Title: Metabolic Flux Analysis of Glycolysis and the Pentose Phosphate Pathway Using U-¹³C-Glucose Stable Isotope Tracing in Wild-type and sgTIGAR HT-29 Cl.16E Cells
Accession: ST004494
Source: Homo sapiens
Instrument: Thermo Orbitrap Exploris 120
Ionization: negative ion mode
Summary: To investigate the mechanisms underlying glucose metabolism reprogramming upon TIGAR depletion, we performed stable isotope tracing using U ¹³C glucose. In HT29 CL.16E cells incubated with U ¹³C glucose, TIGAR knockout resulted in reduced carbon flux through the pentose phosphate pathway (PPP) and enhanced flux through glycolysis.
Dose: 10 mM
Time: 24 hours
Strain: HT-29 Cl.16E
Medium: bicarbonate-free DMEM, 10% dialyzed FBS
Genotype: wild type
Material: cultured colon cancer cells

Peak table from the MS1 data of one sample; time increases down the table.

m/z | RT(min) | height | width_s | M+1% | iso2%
407.2956 | 0.34 | 1.9e6 | 2 | 30 | -
607.0700 | 0.34 | 1.9e6 | 2 | 30 | 88
625.0614 | 0.34 | 1.2e6 | 2 | 26 | 23
425.3062 | 0.34 | 1.1e6 | 2 | 31 | -
555.2857 | 0.34 | 9.3e5 | 2 | 31 | -
585.3290 | 0.34 | 7.8e5 | 2 | 46 | -
165.0409 | 0.34 | 6.3e5 | 2 | - | -
611.0631 | 0.34 | 5.0e5 | 2 | 36 | -
564.3444 | 0.34 | 4.0e5 | 2 | - | -
149.0096 | 0.34 | 3.6e5 | 1 | - | -
293.1755 | 0.34 | 3.2e5 | 1 | - | -
465.0093 | 0.34 | 2.7e5 | 2 | - | -
245.8948 | 0.34 | 2.3e5 | 1 | - | -
242.1762 | 0.34 | 1.4e6 | 2 | 15 | -
449.1355 | 0.34 | 1.1e6 | 2 | 24 | -
623.0647 | 0.34 | 1.1e6 | 2 | 29 | -
253.1439 | 0.34 | 6.8e5 | 6 | - | -
718.4169 | 0.34 | 4.5e5 | 1 | 65 | -
567.2857 | 0.34 | 4.2e5 | 2 | - | -
534.2629 | 0.34 | 3.1e5 | 2 | - | -
691.3977 | 0.34 | 3.0e5 | 1 | - | -
518.9669 | 0.34 | 2.9e5 | 2 | - | -
447.0639 | 0.34 | 2.7e5 | 2 | - | -
463.0126 | 0.34 | 2.5e5 | 1 | - | -
862.4453 | 0.35 | 2.0e6 | 1 | 58 | -
874.4453 | 0.35 | 2.0e6 | 1 | 59 | 19
434.2660 | 0.35 | 1.9e6 | 2 | 17 | -
543.2964 | 0.35 | 1.7e6 | 2 | 42 | -
507.2881 | 0.35 | 1.2e6 | 3 | 25 | -
321.2066 | 0.35 | 1.2e6 | 1 | - | -
558.2604 | 0.35 | 1.1e6 | 1 | 30 | -
402.1347 | 0.35 | 1.1e6 | 2 | 23 | -
570.2601 | 0.35 | 1.0e6 | 2 | 40 | -
626.0394 | 0.35 | 9.8e5 | 1 | - | -
661.4391 | 0.35 | 9.2e5 | 2 | 42 | -
451.1510 | 0.35 | 8.3e5 | 1 | - | -
91.0221 | 0.35 | 8.2e5 | 2 | - | -
375.1847 | 0.35 | 7.9e5 | 2 | - | -
628.0358 | 0.35 | 7.4e5 | 2 | 48 | 25
299.0265 | 0.35 | 7.0e5 | 2 | - | -
157.1234 | 0.35 | 6.1e5 | 2 | - | -
550.2818 | 0.35 | 6.1e5 | 2 | - | -
373.0451 | 0.35 | 5.4e5 | 2 | - | -
421.2266 | 0.35 | 5.2e5 | 1 | - | -
437.2405 | 0.35 | 5.1e5 | 1 | - | -
211.1337 | 0.35 | 5.0e5 | 1 | - | -
447.1200 | 0.35 | 4.2e5 | 2 | - | -
601.0173 | 0.35 | 4.1e5 | 1 | - | -
325.2173 | 0.35 | 4.0e5 | 2 | - | -
734.4121 | 0.35 | 3.6e5 | 1 | - | -
890.4402 | 0.35 | 3.4e5 | 1 | - | -
656.9471 | 0.35 | 3.2e5 | 2 | - | -
120.0316 | 0.35 | 3.1e5 | 11 | - | -
313.0785 | 0.35 | 3.0e5 | 2 | - | -
225.0076 | 0.35 | 2.6e5 | 2 | - | -
878.4399 | 0.35 | 2.5e5 | 1 | - | -
359.1535 | 0.35 | 2.4e5 | 1 | - | -
462.2053 | 0.35 | 2.4e5 | 1 | - | -
134.0473 | 0.35 | 2.4e5 | 8 | - | -
457.2507 | 0.35 | 2.3e5 | 2 | - | -
233.1547 | 0.35 | 2.0e6 | 2 | 12 | -
250.1449 | 0.35 | 1.6e6 | 2 | 13 | -
116.9286 | 0.35 | 1.3e6 | 3 | - | -
359.1653 | 0.35 | 1.1e6 | 2 | 29 | -
410.2215 | 0.35 | 8.4e5 | 2 | - | -
413.1970 | 0.35 | 6.9e5 | 1 | - | -
547.3076 | 0.35 | 6.1e5 | 1 | - | -
297.0471 | 0.35 | 4.7e5 | 4 | - | -
413.3384 | 0.35 | 4.6e5 | 3 | - | -
468.9703 | 0.35 | 4.5e5 | 2 | - | -
429.1946 | 0.35 | 4.1e5 | 1 | - | -
678.3856 | 0.35 | 3.5e5 | 1 | - | -
219.1754 | 0.35 | 3.4e5 | 1 | - | -
302.1652 | 0.35 | 3.0e5 | 1 | - | -
361.1872 | 0.35 | 3.0e5 | 1 | - | -
372.1605 | 0.35 | 2.9e5 | 1 | - | -
367.2311 | 0.35 | 2.4e5 | 1 | - | -
393.2777 | 0.35 | 2.2e5 | 2 | - | -
291.1967 | 0.35 | 2.2e5 | 1 | - | -
323.1442 | 0.35 | 2.1e5 | 1 | - | -
291.0909 | 0.35 | 2.1e5 | 2 | - | -
418.9735 | 0.35 | 4.6e5 | 1 | - | -
85.0043 | 0.35 | 4.3e5 | 6 | - | -
201.0255 | 0.35 | 4.2e5 | 17 | - | -
475.2618 | 0.35 | 3.6e5 | 2 | - | -
345.1496 | 0.35 | 3.5e5 | 2 | - | -
222.1581 | 0.35 | 2.9e5 | 1 | - | -
277.1661 | 0.35 | 2.8e5 | 1 | - | -
523.2628 | 0.35 | 2.0e5 | 1 | - | -
899.3462 | 0.36 | 1.9e6 | 2 | 58 | 63
504.3675 | 0.36 | 1.7e6 | 2 | 52 | -
498.3469 | 0.36 | 1.3e6 | 2 | - | -
497.3438 | 0.36 | 1.2e6 | 2 | - | -
911.3460 | 0.36 | 9.3e5 | 2 | 75 | 60
819.5181 | 0.36 | 7.7e5 | 3 | 49 | -
506.3740 | 0.36 | 7.6e5 | 2 | - | -
385.3071 | 0.36 | 7.2e5 | 3 | - | -
425.0564 | 0.36 | 6.6e5 | 2 | - | -
297.2799 | 0.36 | 4.6e5 | 2 | - | -
420.1453 | 0.36 | 4.4e5 | 2 | - | -
333.1497 | 0.36 | 3.8e5 | 2 | - | -
349.2412 | 0.36 | 3.3e5 | 2 | - | -
158.9391 | 0.36 | 2.8e5 | 3 | - | -
607.2701 | 0.36 | 2.2e5 | 2 | - | -
500.3539 | 0.36 | 1.9e6 | 2 | - | -
503.3642 | 0.36 | 1.8e6 | 2 | - | -
499.3508 | 0.36 | 1.4e6 | 2 | - | -
719.2427 | 0.36 | 1.3e6 | 2 | 37 | 68
481.2994 | 0.36 | 8.4e5 | 2 | - | -
378.1568 | 0.36 | 7.7e5 | 1 | - | -
496.3406 | 0.36 | 7.3e5 | 2 | - | -
697.4686 | 0.36 | 7.1e5 | 2 | - | -
194.0823 | 0.36 | 5.3e5 | 1 | - | -
368.9766 | 0.36 | 5.2e5 | 2 | - | -
331.2643 | 0.36 | 4.1e5 | 1 | - | -
893.3654 | 0.36 | 4.0e5 | 1 | - | -
494.3338 | 0.36 | 3.8e5 | 1 | - | -
445.2539 | 0.36 | 3.5e5 | 2 | - | -
368.2418 | 0.36 | 3.4e5 | 2 | - | -
753.2449 | 0.36 | 3.3e5 | 2 | - | -
471.0623 | 0.37 | 2.0e6 | 2 | 25 | 59
221.1547 | 0.37 | 1.7e6 | 3 | - | -
155.0271 | 0.37 | 1.6e6 | 1 | - | -
239.0597 | 0.37 | 1.3e6 | 5 | - | -
309.2800 | 0.37 | 1.3e6 | 2 | - | -
492.0461 | 0.37 | 1.2e6 | 2 | - | -
297.3023 | 0.37 | 1.2e6 | 3 | - | -
223.1340 | 0.37 | 1.1e6 | 2 | - | -
299.3179 | 0.37 | 1.0e6 | 3 | - | -
337.3113 | 0.37 | 9.8e5 | 2 | - | -
299.3090 | 0.37 | 9.8e5 | 3 | - | -
224.0279 | 0.37 | 9.1e5 | 4 | - | -
658.5164 | 0.37 | 8.5e5 | 2 | - | -
495.3370 | 0.37 | 6.7e5 | 2 | - | -
472.0562 | 0.37 | 6.6e5 | 3 | - | -
167.1442 | 0.37 | 5.8e5 | 2 | - | -
427.0535 | 0.37 | 5.4e5 | 2 | - | -
353.2003 | 0.37 | 5.3e5 | 2 | - | -
385.2360 | 0.37 | 4.9e5 | 4 | - | -
295.2643 | 0.37 | 4.5e5 | 3 | - | -
381.2315 | 0.37 | 4.5e5 | 2 | - | -
285.0534 | 0.37 | 4.5e5 | 1 | - | -
226.9945 | 0.37 | 4.3e5 | 1 | - | -
713.3222 | 0.37 | 4.2e5 | 2 | - | -
295.3045 | 0.37 | 4.1e5 | 3 | - | -
493.3306 | 0.37 | 4.1e5 | 2 | - | -
865.5020 | 0.37 | 3.8e5 | 2 | - | -
154.0635 | 0.37 | 3.3e5 | 2 | - | -
121.2702 | 0.37 | 3.2e5 | 1 | - | -
712.3106 | 0.37 | 3.0e5 | 1 | - | -
284.0928 | 0.37 | 2.8e5 | 1 | - | -
130.0874 | 0.37 | 2.3e5 | 10 | - | -
88.0404 | 0.37 | 2.1e5 | 5 | - | -
289.0870 | 0.37 | 1.4e6 | 1 | - | -
201.0710 | 0.37 | 1.2e6 | 4 | - | -
301.3246 | 0.37 | 9.8e5 | 2 | - | -
395.2438 | 0.37 | 9.5e5 | 3 | - | -
134.8947 | 0.37 | 9.0e5 | 3 | - | -
729.2965 | 0.37 | 8.5e5 | 2 | 59 | 50
350.1254 | 0.37 | 8.4e5 | 1 | - | -
309.1742 | 0.37 | 7.7e5 | 3 | - | -
753.2965 | 0.37 | 7.4e5 | 2 | 60 | 73
181.0520 | 0.37 | 6.7e5 | 2 | - | -
116.0254 | 0.37 | 6.4e5 | 2 | - | -
613.5410 | 0.37 | 6.3e5 | 2 | - | -
850.5954 | 0.37 | 6.2e5 | 3 | - | -
298.0721 | 0.37 | 6.1e5 | 3 | - | -
656.5008 | 0.37 | 6.0e5 | 1 | - | -
727.2808 | 0.37 | 5.8e5 | 2 | - | -
307.2643 | 0.37 | 5.7e5 | 4 | - | -
561.4863 | 0.37 | 5.5e5 | 3 | - | -
705.2967 | 0.37 | 5.2e5 | 2 | - | -
751.2481 | 0.37 | 5.0e5 | 1 | - | -
149.0608 | 0.37 | 4.5e5 | 5 | - | -
585.5101 | 0.37 | 4.3e5 | 2 | - | -
388.3067 | 0.37 | 3.8e5 | 2 | - | -
78.8147 | 0.37 | 3.5e5 | 2 | - | -
490.9617 | 0.37 | 3.2e5 | 1 | - | -
136.8917 | 0.37 | 3.1e5 | 2 | - | -
669.4371 | 0.38 | 9.3e5 | 2 | - | -
295.2956 | 0.38 | 8.0e5 | 3 | 33 | -
277.1809 | 0.38 | 6.6e5 | 3 | - | -
75.7000 | 0.38 | 5.0e5 | 2 | - | -
318.9799 | 0.38 | 4.4e5 | 2 | - | -
779.5547 | 0.38 | 4.3e5 | 4 | - | -
838.6545 | 0.38 | 4.2e5 | 5 | - | -
745.5022 | 0.38 | 3.9e5 | 4 | - | -
409.2358 | 0.38 | 3.6e5 | 3 | - | -
347.2035 | 0.38 | 1.5e6 | 3 | 26 | -
685.2906 | 0.38 | 8.9e5 | 3 | 58 | -
297.3111 | 0.38 | 8.2e5 | 2 | - | -
225.0252 | 0.38 | 5.7e5 | 6 | - | -
533.4553 | 0.38 | 5.4e5 | 3 | - | -
353.2099 | 0.38 | 5.1e5 | 4 | - | -
607.2610 | 0.38 | 4.9e5 | 3 | - | -
761.5599 | 0.38 | 4.7e5 | 1 | - | -
374.2911 | 0.38 | 4.5e5 | 4 | - | -
843.5895 | 0.38 | 4.2e5 | 3 | - | -
790.5960 | 0.38 | 4.0e5 | 2 | - | -
96.9600 | 0.38 | 3.8e5 | 2 | - | -
85.9996 | 0.38 | 3.8e5 | 14 | - | -
347.1511 | 0.38 | 3.3e5 | 3 | - | -
568.4943 | 0.38 | 2.4e5 | 2 | - | -
271.2867 | 0.39 | 1.5e6 | 3 | - | -
832.6299 | 0.39 | 1.5e6 | 5 | - | -
200.0120 | 0.39 | 1.4e6 | 1 | - | -
91.0302 | 0.39 | 1.3e6 | 1 | - | -
834.6377 | 0.39 | 1.3e6 | 5 | - | -
90.0098 | 0.39 | 1.2e6 | 1 | - | -
267.2643 | 0.39 | 9.0e5 | 3 | - | -
630.4849 | 0.39 | 7.2e5 | 3 | - | -
184.9843 | 0.39 | 6.3e5 | 2 | - | -
341.2696 | 0.39 | 6.3e5 | 3 | - | -
829.6199 | 0.39 | 6.2e5 | 5 | - | -
266.1474 | 0.39 | 6.0e5 | 3 | - | -
270.2832 | 0.39 | 4.8e5 | 4 | - | -
364.2549 | 0.39 | 4.7e5 | 4 | - | -
822.5995 | 0.39 | 3.9e5 | 4 | - | -
831.6266 | 0.39 | 1.6e6 | 4 | - | -
847.6172 | 0.39 | 1.3e6 | 5 | - | -
830.6239 | 0.39 | 1.3e6 | 4 | - | -
158.0611 | 0.39 | 1.0e6 | 2 | - | -
679.2808 | 0.39 | 9.8e5 | 2 | - | -
269.2709 | 0.39 | 6.9e5 | 3 | - | -
860.6599 | 0.39 | 6.4e5 | 3 | 67 | -
298.1296 | 0.39 | 4.7e5 | 6 | - | -
725.5239 | 0.39 | 4.2e5 | 2 | - | -
312.2544 | 0.39 | 4.0e5 | 3 | - | -
670.4407 | 0.39 | 3.7e5 | 2 | - | -
846.6768 | 0.39 | 3.7e5 | 3 | - | -
266.2699 | 0.39 | 2.5e5 | 2 | - | -
357.1496 | 0.40 | 1.7e6 | 4 | 34 | -
267.2732 | 0.40 | 1.3e6 | 3 | - | -
788.5445 | 0.40 | 1.3e6 | 5 | 52 | -
203.0822 | 0.40 | 9.0e5 | 4 | - | -
270.2519 | 0.40 | 7.5e5 | 3 | - | -
863.6706 | 0.40 | 7.1e5 | 4 | - | -
849.6872 | 0.40 | 6.5e5 | 4 | - | -
790.6237 | 0.40 | 4.5e5 | 4 | - | -
814.5602 | 0.40 | 4.1e5 | 4 | - | -
394.3326 | 0.40 | 4.0e5 | 2 | - | -
282.2468 | 0.40 | 3.7e5 | 2 | - | -
224.0316 | 0.40 | 3.6e5 | 6 | - | -
313.2750 | 0.40 | 2.2e5 | 2 | - | -
269.2799 | 0.40 | 1.9e6 | 3 | - | -
370.2784 | 0.40 | 1.9e6 | 3 | 23 | 34
213.1859 | 0.40 | 1.9e6 | 1 | 21 | -
321.2199 | 0.40 | 1.3e6 | 2 | - | -
277.2173 | 0.40 | 1.1e6 | 3 | 26 | -
242.2207 | 0.40 | 9.9e5 | 3 | - | -
241.2487 | 0.40 | 9.1e5 | 2 | - | -
277.1445 | 0.40 | 7.0e5 | 2 | - | -
238.0721 | 0.40 | 6.8e5 | 2 | - | -
653.2652 | 0.40 | 6.2e5 | 2 | - | -
149.0096 | 0.40 | 5.9e5 | 1 | - | -
800.5843 | 0.40 | 5.9e5 | 4 | - | -
340.2104 | 0.40 | 5.2e5 | 3 | - | -
765.5764 | 0.40 | 4.9e5 | 2 | - | -
655.2626 | 0.40 | 4.8e5 | 2 | - | -
815.6391 | 0.40 | 4.4e5 | 4 | - | -
79.0302 | 0.40 | 4.4e5 | 2 | - | -
774.5431 | 0.40 | 4.1e5 | 3 | - | -
804.5758 | 0.40 | 3.7e5 | 2 | - | -
257.1395 | 0.40 | 3.7e5 | 2 | - | -
799.5603 | 0.40 | 3.4e5 | 2 | - | -
773.5662 | 0.40 | 3.0e5 | 3 | - | -
419.2391 | 0.40 | 2.9e5 | 3 | - | -
833.6034 | 0.40 | 2.8e5 | 3 | - | -
841.5746 | 0.40 | 2.8e5 | 3 | - | -
799.5843 | 0.40 | 2.2e5 | 3 | - | -
835.6399 | 0.40 | 2.0e6 | 5 | 51 | -
833.6330 | 0.40 | 1.9e6 | 6 | - | -
356.2628 | 0.40 | 1.9e6 | 3 | 31 | -
809.6243 | 0.40 | 1.8e6 | 5 | 38 | -
803.5991 | 0.40 | 1.5e6 | 5 | - | -
821.6635 | 0.40 | 1.4e6 | 5 | 46 | -
793.5708 | 0.40 | 1.3e6 | 5 | - | -
837.6501 | 0.40 | 1.2e6 | 5 | - | -
165.0408 | 0.40 | 1.1e6 | 1 | - | -
239.2419 | 0.40 | 9.6e5 | 2 | - | -
721.5009 | 0.40 | 8.1e5 | 4 | - | -
152.0353 | 0.40 | 7.2e5 | 1 | - | -
239.2017 | 0.40 | 7.0e5 | 2 | - | -
368.3170 | 0.40 | 6.6e5 | 3 | - | -
112.0517 | 0.40 | 6.6e5 | 41 | - | -
848.6204 | 0.40 | 6.2e5 | 4 | - | -
112.9856 | 0.40 | 5.7e5 | 2 | - | -
380.3170 | 0.40 | 5.6e5 | 2 | - | -
354.3013 | 0.40 | 5.6e5 | 2 | - | -
381.1342 | 0.40 | 5.6e5 | 2 | - | -
789.6202 | 0.40 | 5.5e5 | 4 | - | -
749.5249 | 0.40 | 5.3e5 | 4 | 66 | -
321.2436 | 0.40 | 4.8e5 | 1 | - | -
763.5699 | 0.40 | 4.5e5 | 3 | - | -
251.2016 | 0.40 | 4.4e5 | 3 | - | -
865.6774 | 0.40 | 4.2e5 | 6 | - | -
788.5231 | 0.40 | 4.1e5 | 2 | - | -
737.5544 | 0.40 | 3.8e5 | 2 | - | -
773.5331 | 0.40 | 3.7e5 | 2 | - | -
218.9862 | 0.40 | 3.4e5 | 1 | - | -
735.5480 | 0.40 | 3.0e5 | 3 | - | -
111.0200 | 0.40 | 2.9e5 | 1 | - | -
445.1867 | 0.40 | 2.7e5 | 3 | - | -
354.2471 | 0.41 | 1.8e6 | 3 | 30 | -
776.5795 | 0.41 | 1.5e6 | 5 | 76 | 49
722.5141 | 0.41 | 1.4e6 | 3 | 38 | -
804.6064 | 0.41 | 1.3e6 | 6 | - | -
793.6350 | 0.41 | 8.7e5 | 5 | 34 | -
762.5292 | 0.41 | 8.4e5 | 4 | 57 | 87
422.3275 | 0.41 | 7.7e5 | 2 | - | -
349.1444 | 0.41 | 7.6e5 | 5 | - | -
851.6949 | 0.41 | 5.8e5 | 5 | 29 | -
309.2048 | 0.41 | 5.7e5 | 3 | - | -
766.5415 | 0.41 | 5.7e5 | 4 | - | -
317.2122 | 0.41 | 5.6e5 | 4 | - | -
801.5913 | 0.41 | 5.4e5 | 5 | - | -
862.6675 | 0.41 | 4.3e5 | 5 | - | -
864.5756 | 0.41 | 3.6e5 | 4 | - | -
776.5443 | 0.41 | 3.3e5 | 4 | - | -
283.2280 | 0.41 | 3.1e5 | 4 | - | -
597.2026 | 0.41 | 3.0e5 | 1 | - | -
839.6597 | 0.41 | 3.0e5 | 2 | - | -
641.0907 | 0.41 | 2.8e5 | 96 | - | -
369.2283 | 0.41 | 2.3e5 | 1 | - | -
746.5133 | 0.41 | 1.8e6 | 4 | 67 | -
225.1860 | 0.41 | 1.6e6 | 2 | 15 | -
748.5278 | 0.41 | 1.4e6 | 3 | 41 | 25
295.2279 | 0.41 | 1.3e6 | 3 | - | -
217.9764 | 0.41 | 9.4e5 | 1 | - | -
319.2279 | 0.41 | 8.7e5 | 3 | - | -
817.6466 | 0.41 | 7.1e5 | 5 | - | -
762.5076 | 0.41 | 6.7e5 | 4 | 60 | -
714.5082 | 0.41 | 5.7e5 | 5 | 72 | -
326.2701 | 0.41 | 5.0e5 | 3 | - | -
814.6372 | 0.41 | 3.0e5 | 2 | - | -
352.2857 | 0.41 | 3.0e5 | 3 | - | -
647.3859 | 0.41 | 2.5e5 | 2 | - | -
806.5768 | 0.41 | 2.4e5 | 2 | - | -
330.2276 | 0.41 | 2.2e5 | 5 | - | -
805.6064 | 0.42 | 2.1e6 | 5 | 70 | -
720.4976 | 0.42 | 1.8e6 | 3 | - | -
299.2592 | 0.42 | 1.8e6 | 4 | 29 | -
135.0452 | 0.42 | 1.6e6 | 2 | - | -
239.1289 | 0.42 | 1.4e6 | 2 | - | -
823.6714 | 0.42 | 1.0e6 | 6 | 42 | 50
819.6550 | 0.42 | 9.5e5 | 6 | 65 | -
794.5738 | 0.42 | 6.5e5 | 5 | 60 | -
795.6436 | 0.42 | 6.2e5 | 2 | - | -
828.6154 | 0.42 | 5.4e5 | 6 | - | -
765.5417 | 0.42 | 5.0e5 | 4 | - | -
293.2123 | 0.42 | 4.0e5 | 3 | - | -
239.2330 | 0.42 | 3.7e5 | 1 | - | -
343.2278 | 0.42 | 3.6e5 | 3 | - | -
106.0411 | 0.42 | 3.4e5 | 1 | - | -
736.4924 | 0.42 | 3.3e5 | 3 | - | -
237.2263 | 0.42 | 2.8e5 | 2 | - | -
698.5138 | 0.42 | 2.4e5 | 4 | - | -
195.1390 | 0.42 | 1.8e6 | 2 | 18 | -
779.5867 | 0.42 | 1.1e6 | 5 | 35 | 24
802.5966 | 0.42 | 1.1e6 | 6 | - | -
144.0455 | 0.42 | 9.7e5 | 1 | - | -
774.5670 | 0.42 | 8.5e5 | 5 | 78 | -
248.9733 | 0.42 | 6.4e5 | 3 | - | -
791.6271 | 0.42 | 5.8e5 | 6 | 81 | -
847.6805 | 0.42 | 5.2e5 | 3 | - | -
343.2815 | 0.42 | 4.7e5 | 3 | - | -
742.5391 | 0.42 | 4.6e5 | 3 | 57 | -
441.2703 | 0.42 | 3.7e5 | 2 | - | -
748.5501 | 0.42 | 3.4e5 | 5 | 67 | -
241.1446 | 0.42 | 3.4e5 | 6 | - | -
339.2684 | 0.42 | 3.1e5 | 2 | - | -
410.2348 | 0.42 | 2.9e5 | 3 | - | -
120.0316 | 0.42 | 2.8e5 | 30 | - | -
788.6167 | 0.42 | 2.8e5 | 4 | - | -
433.3327 | 0.42 | 2.2e5 | 3 | - | -
138.0196 | 0.43 | 1.6e6 | 1 | - | -
168.9894 | 0.43 | 1.6e6 | 11 | - | -
151.0401 | 0.43 | 5.4e5 | 2 | - | -
207.1390 | 0.43 | 5.1e5 | 4 | - | -
818.6516 | 0.43 | 4.5e5 | 6 | - | -
211.2106 | 0.43 | 3.5e5 | 1 | - | -
362.2912 | 0.43 | 3.1e5 | 3 | - | -
672.4978 | 0.43 | 2.6e5 | 2 | - | -
136.0166 | 0.43 | 2.4e5 | 1 | - | -
287.1428 | 0.43 | 2.2e5 | 2 | - | -
329.2350 | 0.43 | 8.2e5 | 4 | - | -
224.0564 | 0.43 | 8.0e5 | 2 | - | -
341.2752 | 0.43 | 4.9e5 | 4 | - | -
314.2160 | 0.43 | 4.2e5 | 4 | - | -
223.1703 | 0.43 | 3.8e5 | 5 | - | -
285.2436 | 0.43 | 3.3e5 | 3 | - | -
351.1237 | 0.43 | 3.1e5 | 1 | - | -
382.2962 | 0.43 | 3.0e5 | 4 | - | -
339.1811 | 0.43 | 3.0e5 | 2 | - | -
281.1734 | 0.43 | 2.6e5 | 2 | - | -
751.5405 | 0.43 | 2.6e5 | 3 | - | -
273.1707 | 0.43 | 2.5e5 | 2 | - | -
287.1501 | 0.43 | 2.5e5 | 2 | - | -
373.1446 | 0.43 | 2.4e5 | 2 | - | -
364.2260 | 0.43 | 2.2e5 | 3 | - | -
